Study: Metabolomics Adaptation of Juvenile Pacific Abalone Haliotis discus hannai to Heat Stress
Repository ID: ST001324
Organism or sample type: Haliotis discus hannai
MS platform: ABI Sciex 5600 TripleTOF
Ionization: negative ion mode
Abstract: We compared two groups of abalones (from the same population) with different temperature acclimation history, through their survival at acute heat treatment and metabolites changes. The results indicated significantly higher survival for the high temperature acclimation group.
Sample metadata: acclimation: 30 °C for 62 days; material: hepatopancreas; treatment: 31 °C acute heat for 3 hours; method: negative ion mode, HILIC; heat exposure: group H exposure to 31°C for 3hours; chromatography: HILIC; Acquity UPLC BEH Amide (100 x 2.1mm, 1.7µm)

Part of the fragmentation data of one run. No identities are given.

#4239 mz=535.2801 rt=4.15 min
61.989	100
428.228	50
138.026	25
139.018	25
140.029	25
295.034	25
427.231	25
45.995	21
68.024	21
141.020	21
150.040	21
152.993	21
162.040	21
168.071	21

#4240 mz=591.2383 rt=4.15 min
196.030	100
138.027	45
122.975	18
139.031	18
61.995	9
531.021	9
535.138	9
94.981	8
124.011	8
136.002	8
140.027	8
141.018	8
164.074	8
166.008	8

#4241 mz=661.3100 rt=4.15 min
433.227	100
171.003	75
61.988	50
196.026	50
227.031	50
591.307	50
659.200	50
78.959	25
124.009	25
287.170	25
306.997	25
335.040	25
377.998	25
522.211	25

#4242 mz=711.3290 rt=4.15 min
171.006	100
433.227	100
483.238	100
661.277	100
465.232	50
61.990	43
189.070	43
195.114	43
215.070	43
221.026	43
245.038	43
259.000	43
276.163	43
306.992	43

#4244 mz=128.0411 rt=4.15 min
42.001	100
52.021	86
55.020	86
57.000	86
66.037	86
68.017	86

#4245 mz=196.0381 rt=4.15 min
79.958	100
124.006	73
80.965	33
166.015	20
136.009	12
106.976	8
138.021	8
108.041	4
82.027	3
94.992	3
112.011	3
121.988	3
128.957	3

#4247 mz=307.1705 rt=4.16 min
85.996	100
271.170	100
59.016	50
61.987	50
122.971	50
143.047	50
41.996	43
43.021	43
45.991	43
73.036	43
80.921	43
87.011	43
88.051	43
89.024	43

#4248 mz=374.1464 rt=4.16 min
61.988	100
138.016	67
122.977	33
153.059	33
242.032	33
59.012	29
75.010	29
78.916	29
109.050	29
126.063	29
131.092	29
137.002	29
139.023	29
151.996	29

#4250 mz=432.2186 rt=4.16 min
61.989	100
138.022	41
79.956	10
211.007	5
290.121	5
389.078	5
46.000	4
71.012	4
95.026	4
96.045	4
99.028	4
100.041	4
106.983	4
112.039	4

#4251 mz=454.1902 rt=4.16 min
61.989	100
138.024	12
188.092	9
45.992	6
59.015	6
144.070	6
169.058	6
290.128	6
122.972	3
126.053	3
216.995	3
233.035	3
246.109	3
248.110	3

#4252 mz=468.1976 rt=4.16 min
183.084	100
61.991	67
138.019	67
100.043	33
160.056	33
290.121	33
304.052	33
454.291	33
58.030	29
60.995	29
81.021	29
83.015	29
111.053	29
112.072	29

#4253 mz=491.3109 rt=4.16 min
61.991	100
138.021	100
122.972	50
248.030	50
270.104	50
340.158	50
468.305	50
128.036	43
130.086	43
140.034	43
141.060	43
149.832	43
150.043	43
164.030	43
